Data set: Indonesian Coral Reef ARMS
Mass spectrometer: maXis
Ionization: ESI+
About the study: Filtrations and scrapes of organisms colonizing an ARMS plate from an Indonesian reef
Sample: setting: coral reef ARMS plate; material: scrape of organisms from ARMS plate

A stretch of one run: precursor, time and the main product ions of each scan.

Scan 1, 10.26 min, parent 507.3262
strong (>30%): 505.3315 507.3270
medium (5-30%): 107.8596 137.1262 151.0824 193.0890 243.7251 268.2918 282.3175 290.2175 293.1408 333.1520 349.2575 375.3479 472.4584 504.3725 504.8393 505.4102

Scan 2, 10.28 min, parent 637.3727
strong (>30%): 226.9487 569.3832 570.3877
medium (5-30%): 95.0656 108.0770 141.0535 158.9613 275.1839 283.2624 311.3099 363.1983 395.1576 466.5686 571.3843 575.4731 634.4395 635.3990 635.5713

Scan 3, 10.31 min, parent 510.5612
strong (>30%): 258.2817 508.3365 510.5594
medium (5-30%): 165.0550 173.0141 177.0851 186.0826 211.0540 236.2308 264.2702 270.3226 282.3097 371.1593 492.5554 507.2863 508.1879 508.5490 508.5847

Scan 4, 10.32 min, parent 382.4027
strong (>30%): 158.1530 382.4014
medium (5-30%): 109.9719 110.1264 122.0651 123.0787 135.0804 139.1072 140.1350 144.1331 163.1116 172.1662 181.0822 182.0933 241.2052 284.1729 322.1602 368.1867

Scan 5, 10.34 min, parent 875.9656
strong (>30%): 494.5644 495.5655
medium (5-30%): 226.9525 496.5704
weak (<5%): 134.1042 215.1283 227.9592 235.1001 243.9402 254.2747 284.8119 310.9153 380.1613 391.2299 493.9799 541.2744 569.3735 872.6583

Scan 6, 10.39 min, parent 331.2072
strong (>30%): 331.2072
medium (5-30%): 95.0791 109.0732 113.0554 123.0813 156.1046 181.0479 200.8009 201.8656 205.1127 207.0937 241.1039 254.1412 275.0780 293.3185 315.1442 329.1835 329.2588

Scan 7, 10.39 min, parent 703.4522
strong (>30%): 226.9473 362.9258 494.5635 700.5977 701.4276 701.5739 703.4525
medium (5-30%): 351.2397 363.9255 379.2068 430.9156 491.3905 495.5686 516.3541 545.3749 569.3849 667.2295 701.5301

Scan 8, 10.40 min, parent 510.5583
strong (>30%): 510.5580
medium (5-30%): 139.1194 151.1414 191.0784 193.1585 197.1903 220.2659 254.2771 258.2795 272.2037 282.3139 397.2173 422.4701 455.2238 492.5486 507.3278 508.3248 508.5785

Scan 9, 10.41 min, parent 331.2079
strong (>30%): 331.2083
medium (5-30%): 109.0994 134.0304 137.0985 149.1660 191.0950 210.0602 221.1205 241.2833 242.2117 258.2189 261.1343 263.1161 273.0945 276.1619 289.1375 290.1605 329.1914

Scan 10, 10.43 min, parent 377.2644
strong (>30%): 125.1056 154.0524 227.1122 305.1967 317.1939 318.1654 319.1809 322.2112 375.2378
medium (5-30%): 50.0338 99.0556 153.0486 185.0954 192.0813 261.1437 263.1613 303.1833 321.2071

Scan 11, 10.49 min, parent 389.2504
strong (>30%): 389.2514
medium (5-30%): 136.1124 205.1910 207.1342 219.1070 221.1189 221.8347 224.1143 259.1188 266.1113 287.1397 290.1067 313.1341 333.1133 333.1641 335.1908 345.2304 387.2283

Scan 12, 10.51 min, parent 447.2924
strong (>30%): 124.9657 167.1034 177.1672 179.0213 258.1823 277.1931 283.3231 289.1829 293.2253 359.3137 386.4299 387.3487 389.2936 412.2984 444.4192 445.3232 445.3566 445.4236

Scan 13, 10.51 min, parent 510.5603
strong (>30%): 263.2045 434.2301 473.4019 493.6883 507.4104 508.3810 508.4216 508.6728
medium (5-30%): 184.1443 215.0841 216.1743 247.1345 286.3511 311.1819 447.3562 463.3004 463.9390 465.3549

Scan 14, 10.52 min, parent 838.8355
strong (>30%): 362.9886 430.9867 494.6546 495.6605 498.9925
medium (5-30%): 108.9487 158.9923 193.1160 225.2195 226.9942 321.2054 333.2310 431.9906 432.9973 495.1888 496.6577 509.7385 703.5947

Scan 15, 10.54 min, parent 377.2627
strong (>30%): 251.1724 263.1868 359.2746 375.2785 375.3109
medium (5-30%): 120.1034 132.1009 158.9915 193.1165 207.1689 233.1085 241.0925 289.2039 319.2720 320.2509 323.1927 347.2827 374.2921

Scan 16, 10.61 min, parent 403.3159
strong (>30%): 103.0533 123.0834 129.1388 137.1451 151.1415 167.1252 182.1749 193.1568 237.1948 255.2296 274.2820 301.2943 313.3087 335.2588 347.3801 355.3317 368.3383 386.4432

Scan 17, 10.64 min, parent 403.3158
strong (>30%): 123.0623 138.1600 221.1484 247.1687 265.1554 303.1754 313.2470 344.2244 345.2287 358.9325 401.1944 401.2953 401.3300 401.3673 403.3109
medium (5-30%): 133.0102 223.1331 277.2248

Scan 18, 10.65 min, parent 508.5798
strong (>30%): 505.3312 508.5789
medium (5-30%): 134.9978 165.0858 209.0781 237.0760 238.0392 273.2529 282.3112 292.1579 308.2227 321.1337 381.2335 395.2411 492.5492 505.2835 506.3369 506.5655

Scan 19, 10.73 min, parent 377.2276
strong (>30%): 134.0688 237.1141 261.1135 273.1587 375.1788 375.2388
medium (5-30%): 179.0706 210.1254 225.1507 239.7941 244.1688 251.1188 261.1489 285.0654 302.1359 317.2027 319.1831 335.2175

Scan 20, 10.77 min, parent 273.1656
strong (>30%): 91.0495 135.1183 137.1059 139.0799 160.0639 170.0947 172.1019 175.1072 210.1272 215.0605 245.8376 256.2532 259.1287 267.7082 273.1637
medium (5-30%): 213.1384 254.9962

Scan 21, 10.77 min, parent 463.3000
strong (>30%): 461.3092 463.2996
medium (5-30%): 121.1063 165.0808 183.0652 223.0915 226.9478 249.1472 261.0804 291.1438 319.1931 401.2630 402.2218 403.2765 460.2947 461.2667 461.3503 461.7885

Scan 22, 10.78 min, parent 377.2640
strong (>30%): 107.9656 139.0729 161.0500 195.0225 201.2446 221.1211 230.1556 261.1479 277.1890 290.1342 305.2044 319.1552 319.2429 321.2044 336.1758 361.1975 375.2277 377.2654

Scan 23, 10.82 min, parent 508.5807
strong (>30%): 508.5813
medium (5-30%): 137.0987 282.3151 505.3395 506.3359 506.5658
weak (<5%): 46.9110 131.0860 165.1317 193.0798 207.1169 223.0874 225.1045 249.1248 251.0952 269.2339 327.1895 419.2330

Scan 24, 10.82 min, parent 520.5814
strong (>30%): 520.5787
medium (5-30%): 124.0860 161.0952 283.1149 291.1584 293.1383 293.1795 299.7383 347.2530 450.2485 451.2535 459.2662 517.3529 517.3883 517.4546 518.2346 518.2664 518.3707

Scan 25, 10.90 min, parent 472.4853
strong (>30%): 226.9536 472.4846
medium (5-30%): 172.1122 173.1271 203.0325 210.1036 229.0693 234.1124 259.0864 261.1794 265.1346 333.2001 354.1181 401.1239 403.1980 411.2872 424.0756 470.3675

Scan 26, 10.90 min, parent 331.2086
strong (>30%): 331.2053
medium (5-30%): 109.0661 113.0511 137.0947 154.0573 195.0885 201.1592 218.0825 229.1022 240.0450 246.1957 259.0894 263.1208 272.1610 273.1589 273.1673 290.1874 319.1494

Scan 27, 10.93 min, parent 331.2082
strong (>30%): 331.2081
medium (5-30%): 103.0105 121.1007 123.1144 124.0459 129.9943 167.1015 172.1092 186.1257 197.0366 197.0701 227.1243 240.2579 246.2239 248.1797 251.1012 276.1585 329.2061

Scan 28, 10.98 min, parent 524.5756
strong (>30%): 524.5786
medium (5-30%): 103.9584 209.0783 249.1119 268.2926 269.2932 272.2997 282.3125 286.3153 287.3137 322.0550 331.2601 506.5617 507.5617 521.5792 522.5972
weak (<5%): 133.0120 353.4003

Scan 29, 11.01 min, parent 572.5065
strong (>30%): 123.0457 195.0963 226.9490 319.2230 555.4533 569.4863 569.5696 570.4929 572.5074
medium (5-30%): 125.1282 129.0908 165.0948 280.1260 468.5020 487.5963 514.3763 545.8137 569.2959

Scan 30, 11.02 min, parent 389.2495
strong (>30%): 389.2514
medium (5-30%): 85.8961 167.0040 197.1067 198.1280 203.1092 209.1125 212.1164 231.8674 273.0981 273.1638 291.2161 305.1587 309.1177 345.1717 347.2937 387.2376 387.2701

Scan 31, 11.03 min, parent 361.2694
strong (>30%): 158.9635 166.0870 226.9496 305.2025 344.2294 359.2536 361.2670
medium (5-30%): 90.9734 121.0606 123.0373 181.0481 193.0399 193.0869 249.1782 285.1479 299.1527 305.1587 315.1023

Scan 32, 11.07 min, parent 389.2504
strong (>30%): 389.2508
medium (5-30%): 125.0923 157.0835 161.0900 176.0589 181.0775 204.1003 243.0923 251.1298 331.1904 373.2004 387.1847 387.2292 387.2868
weak (<5%): 247.1745 251.9979 301.1698 333.1713

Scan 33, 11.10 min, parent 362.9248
strong (>30%): 361.2249 361.2668
medium (5-30%): 158.9628 201.1251 207.1028 221.0847 226.9516 229.0297 236.0986 249.1525 273.1105 291.2324 303.1519 305.1737 305.2066 317.2088 345.2113 361.1586

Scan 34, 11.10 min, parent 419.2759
strong (>30%): 417.2701 419.2704
medium (5-30%): 235.1109 236.0956 245.1598 247.1364 277.1679 284.0963 291.2256 293.1325 303.1863 317.2095 359.2478 361.1584 361.2282 361.2732 417.2444 417.3302

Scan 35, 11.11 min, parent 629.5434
strong (>30%): 226.9486 560.4905 627.5296 627.5934 629.5442
medium (5-30%): 121.0625 218.0999 256.1629 273.1039 353.1518 541.5237 563.3749 598.8937 611.5212 611.5465 626.5803 627.4113 627.4499

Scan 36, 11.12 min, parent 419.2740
strong (>30%): 419.2731
medium (5-30%): 132.9769 135.0806 147.0005 163.0762 163.0991 195.0578 221.1095 231.1370 255.2844 276.1681 357.2555 369.9232 373.3149 399.2921 416.2052 417.2524 417.2956

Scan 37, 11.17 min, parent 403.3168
strong (>30%): 277.1537 287.1326 347.1989 401.2634 403.3140
medium (5-30%): 137.1258 141.0102 154.1579 221.1076 235.1171 243.1406 249.1390 273.0043 289.1259 303.0952 329.1851 343.1633 387.1803

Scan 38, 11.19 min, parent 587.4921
strong (>30%): 585.4678 585.5529 585.9239 587.5001
medium (5-30%): 118.1191 137.0555 139.1488 153.0499 221.1158 261.1386 274.1029 439.8065 476.4180 517.3592 527.2935 539.3589 584.3991 584.5449

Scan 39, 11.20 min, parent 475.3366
strong (>30%): 289.2130 339.1235 387.3285 415.3266 472.3158 472.4804 473.3155 473.3879 473.4830
medium (5-30%): 158.9636 165.1353 177.0199 201.1040 227.1255 247.1692 361.2240 416.2837 456.3378

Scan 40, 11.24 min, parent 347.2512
strong (>30%): 150.0983 165.0496 194.0807 205.0793 211.8118 213.0999 234.9930 237.1398 248.1452 269.0735 289.2118 290.1400 301.2144 303.1588 305.1200 306.0803 345.1748 345.2080

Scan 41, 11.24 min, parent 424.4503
strong (>30%): 223.0870 424.4515
medium (5-30%): 90.9752 95.0830 102.0914 139.1099 165.0572 172.1666 178.0794 233.1204 256.2587 263.1643 307.1537 307.2339 311.1571 361.2697 385.2731 420.5045

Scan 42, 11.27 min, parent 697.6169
strong (>30%): 57.0400 226.9475 253.0717 305.1741 311.1802 362.9229 389.2585 695.4357 695.5674 695.6037
medium (5-30%): 207.2130 215.1317 227.9530 242.9233 270.9714 311.2926 347.0727 438.2897

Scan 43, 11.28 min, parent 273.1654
strong (>30%): 121.0970 135.0015 137.0918 144.0897 158.1946 159.0820 163.1696 181.0898 191.1793 192.1078 205.0042 256.2638 271.1165 273.1629
medium (5-30%): 122.9019 188.0795 216.1283 254.1240

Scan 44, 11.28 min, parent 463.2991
strong (>30%): 463.2930
medium (5-30%): 131.8428 132.9833 149.0582 209.1102 219.1055 237.1073 249.1451 279.1565 291.1497 311.1416 337.1517 373.2316 403.2424 404.3114 461.2702 461.3120 461.3566

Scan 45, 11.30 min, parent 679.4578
strong (>30%): 111.0428 175.1189 217.0715 226.9565 227.9577 244.9251 270.9776 342.7295 361.2566 480.2062 608.3778 623.3932 663.4761 664.4504 676.9277 677.4338 677.4678 677.5165

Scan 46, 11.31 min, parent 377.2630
strong (>30%): 319.1897 375.2096 375.2456
medium (5-30%): 123.0349 158.9646 163.1069 223.0900 247.1179 249.1181 250.1086 264.1632 281.1754 289.1374 289.1881 293.1958 304.8975 316.8743 375.1365

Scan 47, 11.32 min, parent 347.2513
strong (>30%): 165.0905 169.0419 196.0990 197.0673 204.1427 238.0786 240.1005 255.1480 273.1437 279.1067 283.1546 289.1746 290.1434 291.1443 329.1324 329.1757 345.1918 345.2394

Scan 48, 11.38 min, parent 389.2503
strong (>30%): 389.2490
medium (5-30%): 387.2356
weak (<5%): 138.0885 178.0876 178.9851 207.1398 233.1146 245.1136 277.1751 285.1848 287.1452 291.1243 313.1705 319.2209 321.1762 329.1671 333.2044 357.1359

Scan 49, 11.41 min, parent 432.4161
strong (>30%): 158.9611 226.9487 432.4163
medium (5-30%): 125.1170 135.1668 189.0539 195.0668 208.2645 263.1586 264.2446 297.1426 305.1730 321.1695 333.2116 360.2501 375.2416 417.2144 430.3547

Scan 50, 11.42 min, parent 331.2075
strong (>30%): 329.1916 331.2072
medium (5-30%): 111.0811 147.0947 178.1750 179.1114 180.1090 182.1287 186.9167 191.0702 204.0858 241.2739 263.0836 263.1159 273.1585 289.0570 291.2156 329.1491

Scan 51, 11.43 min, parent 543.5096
strong (>30%): 541.4908 543.5071
medium (5-30%): 178.9834 193.0832 215.1240 263.1223 277.1847 278.2992 307.1363 321.2756 342.3186 350.2035 364.4051 473.1906 483.2403 540.5807 540.8419 541.3507

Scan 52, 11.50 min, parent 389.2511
strong (>30%): 389.2474
medium (5-30%): 107.0837 116.0780 121.0974 123.0413 195.0548 209.0887 222.8399 222.9380 223.1312 226.0064 237.1026 265.1335 346.2548 359.1914 375.2515 387.2372 387.2910

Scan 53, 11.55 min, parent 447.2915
strong (>30%): 447.2901
medium (5-30%): 123.0790 153.0485 175.9474 181.0766 207.0994 227.0312 291.1205 317.1755 359.2222 368.3595 375.2444 399.2268 429.2936 444.4216 445.2746 445.3283 445.3664

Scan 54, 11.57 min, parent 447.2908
strong (>30%): 447.2927
medium (5-30%): 158.9621 277.1414 331.1934 379.2049 387.2560 389.2325 445.2379 445.2735 445.3395 445.3583
weak (<5%): 177.1270 221.1202 254.0996 265.0887 273.2552 385.2259 417.6845

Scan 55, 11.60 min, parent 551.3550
strong (>30%): 226.9454 254.2903 492.5473 493.5555 549.3536 551.3557
medium (5-30%): 181.1121 225.0713 264.2668 282.3192 283.2719 296.3259 313.1834 388.4402 482.2578 494.5578 530.8318 549.4187

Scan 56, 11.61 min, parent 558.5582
strong (>30%): 558.5576
medium (5-30%): 123.1100 175.1308 217.1054 219.0983 226.9492 230.1192 245.1513 315.2050 389.2614 470.4207 499.4635 505.2089 509.0950 522.3062 538.6158 555.3679 555.8422

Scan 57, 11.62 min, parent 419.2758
strong (>30%): 417.2511 419.2727
medium (5-30%): 123.0396 139.0751 207.0942 208.1381 215.1274 237.0957 247.1592 330.1739 345.1239 348.1923 349.1474 359.2545 360.2582 365.1967 416.3691 417.3615

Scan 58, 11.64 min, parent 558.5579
strong (>30%): 558.5583
medium (5-30%): 121.0610 216.9207 226.9480 263.1204 289.2132 294.3298 320.1438 331.2135 429.3811 471.4497 483.3652 537.3198 555.4565 555.8512 556.4008 556.4298 556.5106

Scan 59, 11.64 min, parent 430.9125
strong (>30%): 158.9639 226.9527 337.2172 429.2308
medium (5-30%): 109.1041 109.8809 111.0397 119.0851 159.9861 177.0963 233.1216 289.1794 295.1122 371.2197 375.3003 385.2751 397.1279 429.3272

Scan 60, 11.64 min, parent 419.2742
strong (>30%): 417.2546 419.2718
medium (5-30%): 123.1128 142.0560 190.1698 219.1093 233.1033 247.1285 261.1167 261.1483 279.1613 333.2668 351.2526 371.2407 382.8334 402.2929 417.2069 417.3655

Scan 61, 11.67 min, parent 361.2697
strong (>30%): 90.9795 123.0378 133.1087 149.1279 158.9647 175.0655 213.1070 216.0868 226.9477 227.0206 237.1443 259.0333 267.1913 273.1354 302.1392 305.1687 313.1937 361.2661

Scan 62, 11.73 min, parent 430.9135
strong (>30%): 158.9613 226.9483 264.1818 331.1785 429.2828
medium (5-30%): 90.9829 139.1096 161.1021 164.0790 179.1111 197.0417 238.1456 275.1533 291.1624 311.1811 371.2523 373.2804 387.2298

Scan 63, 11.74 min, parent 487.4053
strong (>30%): 119.0821 125.0874 137.1005 216.9226 217.0391 253.1453 261.1561 310.2128 321.2289 349.1618 357.0933 429.2819 429.3409 469.3571 470.4141 485.2914 485.3808 487.4123

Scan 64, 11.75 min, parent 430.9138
strong (>30%): 158.9624 226.9489
medium (5-30%): 90.9752 109.0995 141.0867 170.0606 194.0866 197.1570 211.1262 235.0697 357.2338 373.2327 392.1999 415.2324 429.2474 429.2622 429.2754 429.3276

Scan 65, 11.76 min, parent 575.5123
strong (>30%): 575.5129
medium (5-30%): 88.9798 123.0373 187.9988 218.9213 238.1127 263.1260 276.1688 282.3142 305.1761 362.2508 375.2373 414.4783 572.4545 572.5024 573.4255 573.4705 573.5027

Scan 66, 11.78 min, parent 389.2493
strong (>30%): 389.2499
medium (5-30%): 111.9242 135.0533 169.0190 187.0233 188.9865 234.8594 237.1526 247.2061 251.1129 321.1746 387.2041 387.2367
weak (<5%): 139.0422 188.0645 269.1165 325.1767 387.2870

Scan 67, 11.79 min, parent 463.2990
strong (>30%): 463.3003
medium (5-30%): 122.0349 123.1191 125.0969 226.9478 242.0541 261.1497 273.1096 277.1334 291.1552 291.2185 403.3141 445.2623 461.2526 461.2656 461.3127 461.3490 461.3931

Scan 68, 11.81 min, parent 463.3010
strong (>30%): 205.0846 461.2729 461.3531 463.2986
medium (5-30%): 109.0617 191.0285 229.1078 235.1250 249.1773 257.0426 288.1426 295.1478 319.1985 321.1876 441.5095 460.2988 460.8540 461.3196

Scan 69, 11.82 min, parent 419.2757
strong (>30%): 419.2722
medium (5-30%): 121.0576 157.0577 179.0706 185.1161 251.1157 261.0686 265.1006 283.0897 294.1562 315.1886 329.1937 359.2428 370.2473 404.2155 417.2437 417.2888 417.3279

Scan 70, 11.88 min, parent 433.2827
strong (>30%): 158.9636 222.1213 223.0864 226.9544 253.1451 371.2483 431.2706 431.3540
medium (5-30%): 90.9772 108.0869 123.0809 137.0654 210.1259 235.0809 247.1172 323.1719 335.2219 350.1913

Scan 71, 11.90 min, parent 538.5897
strong (>30%): 536.5713 538.5894
medium (5-30%): 145.0208 158.9616 197.0889 235.1387 237.1494 300.3124 312.3333 319.1677 349.3200 414.0792 424.1884 469.3133 495.2553 508.5441 521.5778 536.3209

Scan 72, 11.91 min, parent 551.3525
strong (>30%): 492.5489 549.3489 551.3490
medium (5-30%): 205.0900 226.9494 233.0831 325.1604 347.1584 375.2084 379.2532 407.2427 433.3499 461.2888 493.5508 548.5986 549.2722 549.4256 549.5397

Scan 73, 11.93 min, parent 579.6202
strong (>30%): 520.5767 521.5795
medium (5-30%): 125.0207 186.1199 205.0739 226.9530 254.2832 272.2951 282.3101 492.5604 493.5639 518.5638 576.4336 576.8837 577.3120 577.3470 577.4023 577.4213

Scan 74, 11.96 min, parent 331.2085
strong (>30%): 331.2063
medium (5-30%): 97.0665 111.0785 115.0699 119.0818 123.0763 149.1311 153.0601 165.1102 197.1083 221.0720 243.0754 270.1638 275.1668 302.1602 305.1359 326.0544 329.1953
